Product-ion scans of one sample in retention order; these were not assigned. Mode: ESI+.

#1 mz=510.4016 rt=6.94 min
133.0857	3
142.0272	6
255.2332	100
256.2357	19
493.3728	16
494.3785	4
495.3777	3
507.2950	5
508.2961	3
510.4018	12

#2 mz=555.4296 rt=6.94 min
89.0601	5
133.0864	5
177.1186	2
255.2330	100
256.2357	23
257.2385	2
299.2707	2
433.2964	2
537.3972	21
538.4108	5
552.2682	4
553.2783	3
553.3284	6
555.4324	9

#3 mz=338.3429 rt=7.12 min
82.0780	10
83.0867	19
95.0872	17
100.0713	9
110.1044	8
111.1145	10
121.1013	10
125.1344	10
151.1567	12
161.1363	9
186.8688	10
213.0930	7
267.1081	10
268.2953	9
279.2643	11
321.2761	12
321.3187	10
338.3439	100

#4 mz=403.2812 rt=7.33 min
85.0997	10
100.0821	8
101.0726	8
135.1153	8
178.1572	10
195.1209	36
241.1885	9
261.0859	10
337.2028	13
381.2627	10
383.3335	23
384.1850	8
386.3465	11
397.6864	8
401.1257	9
401.2956	24
401.3500	12
403.2867	100

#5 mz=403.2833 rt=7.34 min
95.0839	5
109.0636	4
117.0668	4
125.0211	5
211.1906	4
223.1266	5
226.2313	5
274.1759	5
275.1731	3
283.2609	4
285.2722	4
360.2986	3
361.3054	5
364.2918	3
401.3021	3
401.3407	30
401.4119	4
403.2845	100

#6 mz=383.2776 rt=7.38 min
81.0677	4
86.0978	5
95.0843	5
96.0821	5
208.1298	4
249.1602	5
257.0955	3
317.2590	3
319.2789	4
323.2958	6
363.2921	5
381.3058	11
383.2753	100

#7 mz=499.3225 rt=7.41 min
79.0576	8
87.0462	6
120.0900	7
121.1007	7
123.1154	6
135.1174	6
182.1157	6
185.1331	6
207.2068	6
220.0988	6
229.0471	6
261.2616	11
321.2712	9
441.3323	9
496.3275	8
497.3515	8
497.4937	7
499.3214	100

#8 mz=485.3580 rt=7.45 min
81.0695	8
107.0915	8
121.1017	8
147.1178	6
162.9057	7
175.1339	8
199.1155	11
207.1794	7
227.1726	7
267.2223	6
289.1607	12
315.2895	8
321.2595	13
347.2671	9
427.3326	7
467.3647	12
477.2264	8
485.3545	100

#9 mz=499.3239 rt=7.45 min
87.0429	9
89.0224	8
102.0702	8
124.0857	8
160.1144	13
163.1445	12
261.2537	8
272.1117	10
288.7298	9
301.2256	9
323.2570	8
381.3094	9
412.6856	8
439.3212	8
440.2233	14
441.3198	11
496.8300	9
499.3223	100

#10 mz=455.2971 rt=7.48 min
84.0802	8
95.0792	7
106.0760	9
109.1038	7
163.1137	7
180.0640	7
213.1313	7
219.1693	9
227.0747	7
247.1484	7
251.3163	7
253.0061	9
261.2212	6
439.3256	10
452.8938	9
453.2746	11
453.3138	14
455.3036	100

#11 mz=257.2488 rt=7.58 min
77.0050	8
83.0858	20
97.0625	8
101.0606	7
103.0760	14
104.0742	7
109.1025	10
111.0846	7
111.1176	7
113.1324	10
117.0916	9
145.1069	9
188.1704	8
219.2119	10
221.1857	8
223.1722	7
239.1608	9
257.2498	100

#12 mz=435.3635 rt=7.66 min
96.0902	3
98.9840	100
116.9932	10
123.0412	4
123.1093	4
135.0802	5
135.1176	4
137.1038	4
151.1448	4
171.0142	4
235.2166	3
244.2202	4
279.2362	12
280.2399	4
284.2632	6
369.2599	4
433.2415	4
433.3073	6

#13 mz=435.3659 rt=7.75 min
81.0674	8
83.0873	5
91.0530	4
98.9847	100
113.1305	4
123.1204	5
165.1647	5
167.1113	5
179.1812	4
181.1269	4
185.1363	5
197.0111	4
200.0106	5
226.1312	4
279.2347	12
280.1953	5
281.2688	5
433.3136	4

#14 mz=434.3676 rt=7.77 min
75.0465	8
85.0666	6
93.9740	6
98.9846	100
111.1175	8
116.9955	16
150.0694	6
191.1199	7
209.1570	8
267.0913	8
267.1701	6
279.2318	6
355.2664	8
359.3491	6
361.0308	8
379.1766	9
399.3541	13
417.3773	16

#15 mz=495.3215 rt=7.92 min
89.0582	8
98.9922	5
133.0857	15
163.1090	6
172.9747	6
177.0796	6
201.1241	6
232.1271	8
293.2344	7
311.2926	27
312.3038	6
331.0621	8
435.2661	7
437.3576	8
450.1720	6
493.2441	9
493.3512	19
495.3233	100

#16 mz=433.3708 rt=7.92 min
85.1045	10
98.9845	93
109.1007	8
116.9969	7
150.0660	10
151.0751	100
152.0807	11
175.0656	6
191.1040	27
192.1122	6
194.9974	11
205.1240	11
207.1417	5
214.9867	5
267.1812	6
317.2553	5
427.1524	5
431.3173	7

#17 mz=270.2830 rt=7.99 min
119.0806	8
168.1753	8
172.1744	12
177.1603	9
200.0582	8
229.1512	9
253.1804	5
267.8387	7
270.2794	100

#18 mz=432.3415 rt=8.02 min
98.9846	100
120.0815	31
130.0856	9
147.0845	11
149.1356	11
165.1028	9
166.0488	22
166.0884	43
167.0292	12
167.0574	10
167.0896	30
197.0148	9
259.2389	9
262.0315	9
262.2656	13
311.2914	44
312.2967	26
432.3442	24

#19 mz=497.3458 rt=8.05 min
81.0677	5
95.0853	6
97.0987	5
109.1033	5
123.1234	8
137.1334	5
157.1232	5
229.0526	10
249.2635	5
253.0555	4
295.2385	5
298.1734	4
331.3420	5
414.2638	6
494.5682	11
495.3673	6
495.5604	7
497.3506	100

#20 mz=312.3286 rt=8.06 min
85.1028	3
88.0776	4
109.1009	2
138.0968	2
145.0999	2
155.1402	2
164.8673	3
171.1190	2
215.8687	2
232.0715	2
241.1968	2
242.2818	2
277.2179	4
279.2307	2
307.7296	2
310.2830	3
310.3044	4
312.3243	100

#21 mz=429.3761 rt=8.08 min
84.0903	6
97.1030	6
133.1052	5
137.0998	6
153.0076	6
165.0922	100
166.0921	14
179.1080	9
191.1088	7
205.1225	7
229.2006	7
231.0191	6
265.9249	7
404.7641	6
427.2787	11
427.3069	9
427.3535	11
429.3762	18

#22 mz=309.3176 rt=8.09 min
85.1048	7
95.0852	8
109.1031	7
119.0822	4
123.1199	5
166.0865	6
216.8920	4
218.9111	4
249.2650	6
250.2556	5
270.2970	6
275.8738	3
291.3068	9
309.3145	100

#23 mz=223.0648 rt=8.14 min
115.9536	12
119.0498	18
137.0738	16
141.9354	17
155.9777	11
169.0362	17
172.1205	18
177.1258	14
191.0030	26
196.9733	16
200.9746	87
201.1700	12
205.1915	18
207.0335	20
209.0125	44
211.0191	23
223.0672	100

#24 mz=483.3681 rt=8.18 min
115.0771	10
129.0894	7
140.0434	10
159.1177	7
221.1940	7
229.2317	7
239.1108	9
265.7595	10
288.2696	6
291.2261	7
314.2715	6
327.3087	8
350.2036	8
363.2820	7
481.2568	9
481.3377	11
481.3623	15
483.3693	100

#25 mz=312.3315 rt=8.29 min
105.0689	7
109.1009	8
168.1867	7
243.2183	6
268.2992	6
269.2961	11
294.3157	6
310.3092	10
312.3272	100

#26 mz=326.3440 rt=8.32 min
131.0920	22
141.0873	8
162.9069	7
167.1493	7
186.2248	20
201.1662	7
215.1858	9
239.2391	8
255.2053	6
284.2922	12
297.2589	10
308.1198	8
324.3293	7
326.3468	100

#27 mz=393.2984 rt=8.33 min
109.1050	9
115.0495	6
121.0975	13
148.9971	9
149.0222	19
149.1342	10
150.0261	13
167.0389	6
213.1663	10
223.1515	6
230.1953	12
239.1385	6
245.2351	6
277.3004	12
281.1721	8
379.2080	6
391.3086	22
393.3031	100

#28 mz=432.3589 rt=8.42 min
98.9849	66
116.9970	8
131.0853	7
135.0797	9
151.0770	24
153.0532	18
163.1116	7
164.0852	49
177.0936	7
189.0925	19
190.1001	6
191.1081	100
192.1075	13
203.1069	13
213.0109	9
229.0097	10
414.3421	6
432.3591	72

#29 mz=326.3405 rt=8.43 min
83.0853	2
121.1027	4
133.0912	5
137.0937	4
173.1340	5
186.2199	4
187.2242	4
208.9309	6
253.1221	4
270.2867	3
284.2982	17
285.2968	7
324.3284	6
326.3437	100

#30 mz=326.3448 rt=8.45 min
99.0800	6
109.1031	8
123.1177	8
149.1322	7
157.1010	5
186.2179	8
187.2304	6
237.1441	7
282.2704	5
284.2249	11
284.2976	15
285.2894	6
324.3172	5
326.3455	100

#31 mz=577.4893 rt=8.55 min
147.1161	21
163.1505	14
173.1312	16
175.1434	18
291.2353	15
293.2418	14
319.2665	15
391.3584	18
477.3875	17
477.4234	15
541.4615	16
557.4586	25
559.4712	100
560.4819	19
561.4872	30
575.4169	22
575.4850	30
577.4908	18

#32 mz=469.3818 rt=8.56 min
123.1202	8
133.0868	7
157.1106	7
163.1484	7
169.0795	6
173.1409	9
189.1620	6
195.1280	6
199.1118	8
239.1517	7
260.1892	6
317.8036	6
342.2854	6
451.2298	8
466.3060	9
466.5262	11
467.4020	12
469.3887	100

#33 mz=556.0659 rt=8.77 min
115.0749	10
117.0909	100
146.1074	7
175.1344	33
186.1329	17
189.1669	8
215.1477	22
227.1943	8
233.1823	10
237.1902	7
244.1667	22
245.1658	8
291.2152	12
292.2118	7
298.2354	10
303.7052	9
503.1185	8
554.4211	8

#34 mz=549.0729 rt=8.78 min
99.0800	11
108.0855	13
117.0910	64
146.1154	22
175.1353	100
176.1386	11
204.1580	6
233.1741	23
234.1410	8
234.1823	6
252.9181	6
291.2121	14
299.3010	7
309.2433	6
349.2594	6
517.5481	8
547.3376	10
547.5078	8

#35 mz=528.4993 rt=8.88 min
81.0680	10
87.0446	13
164.1573	9
205.2014	9
232.1638	15
239.2507	11
254.2544	9
270.2790	20
271.2804	13
285.1876	10
387.4041	10
492.4748	11
493.4810	10
510.4830	39
511.4876	14
512.4832	12
526.5397	21
528.5020	100

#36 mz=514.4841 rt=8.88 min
98.9629	10
98.9841	43
122.0789	19
169.1971	10
175.1299	12
219.2123	11
242.2500	24
249.0867	12
256.2630	15
267.1729	18
275.0925	14
322.3181	13
431.2571	13
475.3045	12
496.4695	58
497.4704	16
512.5058	53
514.4868	100

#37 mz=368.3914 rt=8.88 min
91.0591	7
97.0988	5
107.0838	7
117.0718	9
135.0452	5
184.8287	12
210.2285	5
231.2159	5
256.2652	15
271.1187	8
276.9507	12
278.1391	10
307.1805	8
327.2468	14
349.3211	9
349.3734	7
355.0786	7
368.3936	100

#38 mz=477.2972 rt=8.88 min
96.1109	2
98.9846	100
116.9981	6
117.0974	2
129.0676	2
147.1164	3
155.0220	3
242.2918	2
253.0406	9
267.1738	15
268.1765	3
296.9521	2
309.1035	4
365.1652	4
421.2245	4
435.3594	16
436.3639	7
437.3553	2

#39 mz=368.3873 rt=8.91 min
94.0757	9
117.0934	5
123.0795	5
133.0868	6
135.1102	7
144.1391	12
166.1559	5
212.2013	9
212.8734	6
256.2707	9
281.0520	9
307.1854	7
349.3520	12
350.3345	7
357.0633	7
366.3474	6
366.3676	9
368.3913	100

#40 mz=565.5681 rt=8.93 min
87.0423	8
101.0947	9
117.0896	36
137.1151	8
175.1330	17
233.1721	9
244.1650	11
281.2955	12
282.2807	100
283.2789	9
298.2732	8
299.3072	20
310.3118	76
311.3125	19
327.3416	29
388.2552	8
562.4944	8
565.5717	72

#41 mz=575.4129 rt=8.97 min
81.0320	13
82.0362	12
99.0816	9
117.0914	100
137.1050	7
175.1324	42
186.1250	25
215.1494	34
233.1707	17
234.1820	8
254.1898	8
273.1875	12
313.2015	14
349.2588	14
407.3080	7
559.4716	7
560.4767	8
573.4611	12

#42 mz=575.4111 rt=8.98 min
81.0310	17
99.0795	10
108.0819	10
117.0906	100
135.1020	8
157.1238	10
175.1335	63
186.1259	29
215.1453	35
233.1780	34
234.1868	7
244.1675	19
291.2222	10
331.2272	13
559.4612	11
561.4916	9
573.3805	13
575.4178	22

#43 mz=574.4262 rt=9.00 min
81.0303	30
99.0799	18
101.0948	14
117.0909	100
135.1189	16
157.1056	16
173.1180	15
175.1292	66
186.1252	63
215.1455	35
233.1766	37
244.1670	38
313.1925	19
324.2895	15
348.1902	16
389.2487	21
429.2833	15
545.3714	16

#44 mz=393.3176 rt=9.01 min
125.0554	9
134.0979	9
149.1314	8
155.0843	7
163.1382	8
174.1041	10
179.0882	9
201.1254	7
202.1381	11
211.1378	12
212.1531	10
225.0652	9
251.2051	10
268.1832	26
269.1814	10
367.3854	10
391.2045	11
393.3178	100

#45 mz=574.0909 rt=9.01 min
77.0581	11
81.0307	23
87.0423	11
101.0952	20
108.0866	25
115.0769	20
117.0927	100
146.1108	13
175.1319	52
186.1261	47
215.1449	23
233.1737	26
244.1665	26
255.1562	12
291.2187	19
292.2145	11
302.7113	11
313.1996	17

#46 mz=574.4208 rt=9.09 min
81.0325	26
99.0798	16
108.0863	10
117.0910	100
137.1085	10
151.0815	10
166.1279	13
175.1329	68
186.1254	40
204.1539	11
215.1449	28
233.1762	37
244.1686	17
291.2217	12
316.2076	15
389.2503	11
571.4255	11
572.0359	12

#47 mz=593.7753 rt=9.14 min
81.0318	11
87.0420	20
117.0918	100
137.1393	9
159.1359	11
175.1332	71
176.1382	10
185.1092	13
186.1224	35
233.1759	36
291.2195	12
309.3304	11
310.3094	34
311.3095	16
313.1967	16
313.2758	9
590.3954	10
591.3716	18

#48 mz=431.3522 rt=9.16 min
98.9843	100
116.9943	10
137.0569	3
151.0750	10
165.0920	4
167.0701	14
168.0748	9
189.0921	3
207.1027	11
221.1206	3
235.1370	3
249.1476	2
267.1722	7
277.1827	3
413.3404	5
429.2660	4
429.3750	4
431.3547	73

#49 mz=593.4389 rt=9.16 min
81.0311	17
117.0919	100
157.1194	15
175.1352	43
176.1366	19
186.1234	15
215.1460	19
233.1725	22
257.9207	9
273.1912	9
291.2195	11
309.3255	10
310.3119	28
311.2964	12
311.3164	12
331.2130	10
371.2462	10
591.3712	10

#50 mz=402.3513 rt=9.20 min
136.0511	9
137.0612	20
138.0655	9
147.1703	7
149.0596	10
151.0782	5
163.0761	7
177.0941	10
178.0927	7
237.1484	4
309.2542	5
340.3503	4
362.7636	5
384.3353	4
400.2197	5
400.3098	12
400.3925	6
402.3512	100

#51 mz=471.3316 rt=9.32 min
85.1032	8
123.1172	7
127.0780	8
133.0982	6
134.1001	10
175.1486	7
183.0664	8
289.1462	6
335.2397	6
346.2120	8
426.4060	8
426.6874	6
451.3724	5
455.3636	7
468.3754	12
468.5394	6
471.3316	100

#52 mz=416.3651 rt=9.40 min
84.0887	7
111.0804	6
119.0846	31
120.0914	7
121.0638	7
123.0793	9
135.0819	7
150.0702	23
151.0744	51
152.0795	13
165.0522	6
177.0902	17
191.1076	18
205.1216	6
280.1811	7
341.2824	10
414.3734	14
416.3645	100

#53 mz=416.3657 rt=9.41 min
82.0740	2
97.1056	2
122.0754	2
123.0802	9
135.0804	2
137.0609	4
149.0992	3
150.0687	12
151.0772	54
152.0825	9
158.0751	3
163.0719	3
173.0965	3
176.1487	2
191.1062	15
205.1258	7
219.1334	3
416.3650	100

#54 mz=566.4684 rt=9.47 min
87.0415	9
264.2707	14
281.2944	25
282.2780	92
283.2822	11
284.2829	6
299.3096	14
309.3228	13
310.3135	100
311.3137	19
326.2726	10
327.3332	11
328.3330	8
505.4381	6
545.4897	6
550.5172	8
551.5276	8
564.3937	9

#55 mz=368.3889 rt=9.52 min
131.0856	11
179.0621	7
205.1581	6
212.2331	13
324.3271	8
349.3212	40
351.3299	9
368.3912	100

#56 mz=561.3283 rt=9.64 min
124.0866	18
125.0913	6
130.0908	7
164.1130	6
227.0183	6
227.2113	8
273.1734	6
282.2358	5
282.2829	5
299.3087	8
310.3049	8
398.1489	6
515.3204	22
516.3276	8
559.0024	7
559.3822	94
559.4981	13
561.3240	100

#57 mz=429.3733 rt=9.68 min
111.1177	7
135.0880	7
139.0767	6
149.0411	9
159.1105	7
163.1129	16
165.0928	62
166.0934	14
187.1472	11
191.1060	9
193.1206	9
201.1462	6
202.1401	8
401.3470	6
427.3049	100
427.4082	7
427.7119	7
429.3786	83

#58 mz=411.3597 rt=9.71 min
87.0446	8
97.0607	7
109.0645	18
121.0972	9
127.0268	7
149.1301	10
153.0531	8
171.1439	7
173.1398	9
229.1509	7
231.2158	7
242.2856	10
250.8209	10
254.2008	7
271.2062	9
276.1266	6
339.2707	8
411.3659	100

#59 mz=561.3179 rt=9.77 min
109.0979	5
154.0743	4
246.7408	3
259.1122	4
261.2340	4
281.3020	4
282.2836	13
284.2859	4
310.3074	8
383.3256	3
457.2883	5
478.8276	4
482.0089	4
515.3297	8
559.3804	69
559.5114	8
559.5580	3
561.3240	100

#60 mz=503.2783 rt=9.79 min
81.0292	5
129.0551	5
219.1153	5
322.2538	6
334.2443	5
399.2578	6
401.2450	6
429.3680	6
457.2757	18
459.2710	5
460.9938	5
474.2105	6
500.5291	5
501.3002	5
501.3415	10
501.3741	7
501.5485	8
503.2802	100

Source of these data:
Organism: Homo sapiens
Mass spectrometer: maXis
Study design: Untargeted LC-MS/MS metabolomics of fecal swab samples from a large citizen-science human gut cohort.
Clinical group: unhealthy (not otherwise specified)
Material: feces
Extract: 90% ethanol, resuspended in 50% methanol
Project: AmericanGut3K dataset
